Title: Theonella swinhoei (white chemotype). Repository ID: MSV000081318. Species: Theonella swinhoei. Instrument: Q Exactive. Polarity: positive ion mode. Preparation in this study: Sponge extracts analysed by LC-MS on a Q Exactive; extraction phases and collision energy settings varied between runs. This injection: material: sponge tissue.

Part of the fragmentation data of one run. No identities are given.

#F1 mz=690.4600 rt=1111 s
259.169 0.467, 260.172 0.059, 520.711 0.034, 549.487 1.000, 550.491 0.487.

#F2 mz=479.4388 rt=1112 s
57.071 0.050, 95.086 0.059, 132.827 0.052, 225.142 0.084, 227.157 0.114, 339.287 0.070, 421.359 0.059, 423.376 0.465, 424.379 0.097, 461.431 0.448, 462.428 0.262, 479.438 1.000.

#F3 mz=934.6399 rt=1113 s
170.069 0.049, 219.175 0.067, 311.209 0.054, 415.174 1.000, 416.179 0.222, 471.240 0.702, 472.247 0.056, 527.299 0.431, 528.303 0.105, 532.705 0.052, 563.227 0.303, 564.226 0.088, 581.239 0.109, 587.769 0.061, 619.287 0.273, 639.433 0.067, 675.351 0.234, 731.413 0.082, 732.422 0.074, 892.527 0.063.

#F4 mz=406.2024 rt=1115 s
195.092 0.034, 212.118 1.000, 213.121 0.137, 313.143 0.081, 406.202 0.232.

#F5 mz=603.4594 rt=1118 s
51.062 0.046, 80.100 0.054, 89.060 0.065, 92.099 0.070, 203.054 0.060, 291.194 0.314, 344.867 0.072, 347.220 0.103, 350.735 0.074, 603.458 1.000.

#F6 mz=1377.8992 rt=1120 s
307.743 0.017, 347.002 0.013, 436.381 0.015, 450.921 0.017, 513.340 0.026, 691.441 0.093, 692.435 0.017, 709.447 0.239, 710.456 0.051, 735.849 0.017, 887.551 0.028, 1028.579 0.017, 1100.012 0.019, 1377.898 1.000.

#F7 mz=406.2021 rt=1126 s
94.066 0.036, 95.086 0.046, 119.061 0.032, 195.091 0.035, 212.118 1.000, 213.121 0.149, 263.180 0.090, 281.190 0.056, 313.145 0.074, 387.324 0.092, 388.328 0.042, 389.320 0.177, 406.202 0.255.

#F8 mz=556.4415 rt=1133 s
89.060 0.996, 90.063 0.031, 133.086 1.000, 177.112 0.329, 327.200 0.040, 371.227 0.099.

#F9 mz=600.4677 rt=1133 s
87.044 0.031, 89.060 0.945, 133.086 1.000, 134.089 0.038, 177.112 0.292, 415.255 0.041.

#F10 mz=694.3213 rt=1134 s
69.071 0.043, 105.034 0.046, 167.033 0.033, 191.106 1.000, 192.109 0.108, 235.096 0.046, 253.107 0.035, 321.169 0.878, 322.173 0.136.

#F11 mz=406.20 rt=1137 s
95.086 0.081, 195.092 0.036, 195.116 0.040, 197.132 0.038, 212.118 1.000, 213.121 0.143, 223.148 0.048, 237.163 0.055, 239.180 0.048, 263.179 0.209, 264.186 0.041, 265.194 0.042, 281.189 0.150, 313.142 0.068, 389.319 0.438, 406.203 0.522.

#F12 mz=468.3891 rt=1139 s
89.060 1.000, 133.086 0.835, 134.089 0.049, 177.112 0.256, 195.122 0.074, 283.174 0.472, 284.178 0.068.

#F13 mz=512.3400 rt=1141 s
89.060 0.735, 133.086 1.000, 177.112 0.376, 221.138 0.069, 239.149 0.076, 283.177 0.067, 327.200 0.581, 328.205 0.080, 512.345 0.106.

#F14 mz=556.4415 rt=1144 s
71.086 0.035, 89.060 1.000, 133.086 0.826, 177.112 0.271, 278.947 0.043, 294.746 0.049, 442.690 0.048.

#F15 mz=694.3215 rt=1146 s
69.070 0.034, 91.113 0.032, 92.100 0.145, 105.034 0.064, 107.146 0.032, 126.968 0.036, 149.023 0.714, 150.026 0.046, 191.106 0.141, 201.168 0.034, 225.186 0.031, 235.096 0.334, 301.029 0.035, 357.133 0.166, 425.195 1.000, 426.199 0.266.

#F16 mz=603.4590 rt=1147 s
98.005 0.047, 141.839 0.048, 242.781 0.041, 291.193 0.268, 316.379 0.056, 326.872 0.047, 347.218 0.078, 603.459 1.000.

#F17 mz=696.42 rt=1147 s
149.023 0.040, 317.302 0.010, 352.191 0.009, 365.091 0.011, 425.195 0.036, 426.197 0.069, 427.204 0.012, 442.949 0.008, 612.327 0.046, 641.329 0.072, 696.415 1.000.

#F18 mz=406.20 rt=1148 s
212.118 1.000, 213.121 0.107, 263.179 0.093, 281.190 0.070, 313.144 0.078, 387.327 0.067, 388.328 0.050, 389.320 0.149, 406.202 0.536.

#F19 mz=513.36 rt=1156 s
74.097 0.065, 86.932 0.056, 89.060 0.833, 92.100 0.149, 133.086 1.000, 177.112 0.365, 199.069 0.055, 201.771 0.069, 238.962 0.080, 327.201 0.639, 394.114 0.064, 418.870 0.071.

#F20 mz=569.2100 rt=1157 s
85.102 0.005, 89.060 0.035, 105.034 0.028, 123.044 0.005, 133.086 0.042, 177.112 0.019, 191.106 0.153, 192.110 0.016, 371.226 0.015, 379.115 0.006, 569.214 1.000.

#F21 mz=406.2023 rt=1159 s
149.024 0.046, 195.091 0.039, 212.118 1.000, 213.121 0.138, 313.145 0.089, 406.203 0.228.

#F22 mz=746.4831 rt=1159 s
83.882 0.057, 90.900 0.050, 150.063 0.065, 173.081 0.283, 219.174 0.079, 267.122 0.407, 321.133 0.716, 322.136 0.075, 323.184 0.410, 339.142 0.446, 377.194 0.629, 378.199 0.063, 395.206 0.693, 396.208 0.101, 415.171 0.422, 471.237 0.253, 472.243 0.072, 487.196 1.000, 488.198 0.235, 505.205 0.127, 527.302 0.394, 543.257 0.562, 544.263 0.218, 599.321 0.555, 600.323 0.129, 623.701 0.064, 651.285 0.076.

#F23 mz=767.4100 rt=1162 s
210.786 0.039, 577.518 1.000, 578.518 0.311, 579.528 0.054, 767.412 0.369.

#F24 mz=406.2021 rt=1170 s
89.060 0.068, 195.092 0.035, 212.118 1.000, 213.121 0.129, 313.144 0.068, 406.203 0.230.

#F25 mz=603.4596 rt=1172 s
76.874 0.027, 291.192 0.274, 292.195 0.041, 347.219 0.160, 368.097 0.029, 382.326 0.032, 395.036 0.034, 603.459 1.000.

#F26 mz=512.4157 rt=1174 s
55.950 0.044, 57.071 0.067, 65.007 0.051, 89.060 1.000, 133.086 0.994, 157.989 0.066, 177.112 0.178, 289.824 0.059, 327.203 0.104, 328.334 0.062, 458.343 0.071.

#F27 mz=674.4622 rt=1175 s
267.122 0.992, 268.125 0.101, 323.184 1.000, 324.187 0.166, 379.246 0.055, 415.174 0.516, 416.178 0.126, 433.184 0.357, 434.188 0.048, 471.236 0.398, 472.244 0.081, 483.854 0.031, 489.250 0.047, 527.298 0.389, 528.303 0.099, 583.363 0.034.

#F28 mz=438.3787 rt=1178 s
57.071 0.170, 71.087 0.219, 85.102 0.282, 89.060 0.888, 116.951 0.044, 133.086 1.000, 134.090 0.047, 151.096 0.066, 153.156 0.040, 177.113 0.211, 195.123 0.044, 239.149 0.600, 370.725 0.052, 403.939 0.046, 421.358 0.048.

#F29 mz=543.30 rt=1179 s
92.100 0.134, 156.964 0.033, 397.443 0.030, 423.395 0.035, 485.344 1.000, 486.348 0.352, 529.380 0.038.

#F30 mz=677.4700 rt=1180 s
144.954 0.064, 163.110 0.066, 213.806 0.066, 267.122 0.707, 268.126 0.884, 269.128 0.439, 323.185 0.657, 324.188 0.938, 325.192 0.586, 326.291 0.072, 415.175 0.263, 416.177 0.595, 417.179 0.682, 421.357 0.069, 434.189 0.379, 435.190 0.445, 436.192 0.106, 471.237 0.113, 472.241 0.452, 473.243 0.679, 490.250 0.153, 491.255 0.131, 528.301 0.477, 529.305 1.000, 530.311 0.131, 551.632 0.067, 622.286 0.070.

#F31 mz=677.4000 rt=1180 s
152.837 0.021, 233.092 0.020, 266.029 0.023, 267.121 0.220, 268.125 0.175, 269.128 0.108, 271.099 0.020, 323.184 0.175, 324.188 0.247, 325.191 0.207, 415.175 0.027, 416.175 0.151, 417.181 0.125, 434.188 0.123, 435.190 0.134, 471.235 0.043, 472.240 0.152, 473.243 0.161, 474.151 0.024, 490.250 0.031, 491.257 0.082, 528.301 0.120, 529.309 0.191, 530.308 0.045, 575.802 0.022, 677.400 1.000.

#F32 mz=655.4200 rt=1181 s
259.169 1.000, 260.172 0.229, 485.345 0.140, 530.250 0.038.

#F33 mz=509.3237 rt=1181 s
78.945 0.035, 79.097 0.036, 90.974 0.045, 96.996 0.058, 104.107 0.060, 177.910 0.047, 184.073 0.217, 509.323 1.000.

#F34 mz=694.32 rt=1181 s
105.034 0.217, 123.044 0.075, 149.023 0.032, 191.106 1.000, 192.110 0.085, 235.097 0.147, 253.106 0.032, 321.169 0.395, 322.172 0.048, 383.112 0.184, 401.121 0.046, 425.194 0.166, 469.186 0.297, 470.189 0.045, 555.259 0.245, 556.265 0.071, 573.212 0.115, 659.284 0.145, 660.291 0.047.

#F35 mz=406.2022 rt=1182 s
195.092 0.060, 212.118 1.000, 213.122 0.105, 313.145 0.066, 406.202 0.248.

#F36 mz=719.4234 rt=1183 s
54.033 0.055, 76.015 0.054, 142.862 0.057, 149.023 0.056, 183.970 0.057, 188.086 0.060, 246.103 0.071, 321.170 0.064, 422.305 0.066, 482.033 0.077, 489.842 0.066, 505.616 0.069, 563.505 0.277, 564.511 0.106, 719.423 1.000.

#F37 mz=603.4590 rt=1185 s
116.098 0.033, 175.097 0.035, 184.023 0.040, 291.193 0.285, 347.219 0.064, 603.459 1.000.

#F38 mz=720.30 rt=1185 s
137.875 0.097, 149.023 0.440, 217.085 0.107, 235.097 0.663, 253.106 0.240, 303.157 0.129, 316.899 0.106, 321.168 1.000, 397.273 0.134, 469.187 0.499, 516.671 0.103, 549.488 0.168, 555.258 0.974, 556.260 0.557, 564.505 0.497, 565.510 0.164, 703.275 0.209.

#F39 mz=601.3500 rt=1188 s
89.060 0.225, 90.049 0.055, 113.004 0.047, 133.086 0.243, 177.112 0.070, 219.135 0.054, 388.431 0.047, 601.351 1.000.

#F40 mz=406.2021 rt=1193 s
195.092 0.051, 212.118 1.000, 213.121 0.156, 313.144 0.081, 406.203 0.257.

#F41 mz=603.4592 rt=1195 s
52.007 0.023, 92.106 0.067, 138.134 0.037, 240.854 0.034, 291.193 0.187, 293.988 0.039, 347.218 0.141, 526.201 0.030, 603.458 1.000.

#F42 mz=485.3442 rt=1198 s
190.869 0.029, 311.839 0.032, 313.274 0.152, 344.757 0.027, 468.439 0.115, 485.343 1.000.

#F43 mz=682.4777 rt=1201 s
63.941 0.039, 92.106 0.192, 259.176 0.060, 334.236 0.062, 357.842 0.056, 465.780 0.063, 471.973 0.054, 622.103 0.060, 646.499 1.000, 647.503 0.268.

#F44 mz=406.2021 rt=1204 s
195.091 0.033, 212.118 1.000, 213.121 0.137, 313.145 0.077, 406.202 0.261.

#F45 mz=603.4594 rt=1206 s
92.107 0.103, 291.193 0.217, 347.219 0.054, 603.458 1.000.

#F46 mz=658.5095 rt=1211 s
73.070 0.034, 89.060 1.000, 114.130 0.054, 117.090 0.039, 133.086 0.772, 177.112 0.192, 221.137 0.039, 511.050 0.043, 520.814 0.043.

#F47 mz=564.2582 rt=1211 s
69.071 0.068, 105.034 0.161, 191.106 1.000, 192.109 0.111, 235.096 0.041, 357.133 0.074, 425.196 0.244, 503.244 0.052.

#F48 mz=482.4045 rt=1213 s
89.060 1.000, 90.063 0.035, 107.070 0.034, 133.086 0.916, 134.089 0.056, 177.112 0.349, 178.115 0.032, 195.123 0.068, 239.148 0.056, 283.174 0.439, 284.178 0.051.

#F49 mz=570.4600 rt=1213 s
89.060 0.833, 133.086 1.000, 177.112 0.388, 191.106 0.224, 192.110 0.035, 221.138 0.045, 283.173 0.090, 371.227 0.386, 372.229 0.036.

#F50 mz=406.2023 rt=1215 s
94.065 0.035, 119.060 0.033, 212.118 1.000, 213.122 0.139, 313.144 0.091, 406.203 0.230.

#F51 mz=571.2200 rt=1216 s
89.060 0.920, 90.064 0.031, 133.086 1.000, 134.089 0.088, 177.112 0.461, 191.107 0.121, 192.110 0.077, 221.138 0.039, 283.175 0.032, 371.226 0.273, 372.230 0.106, 571.221 0.839.
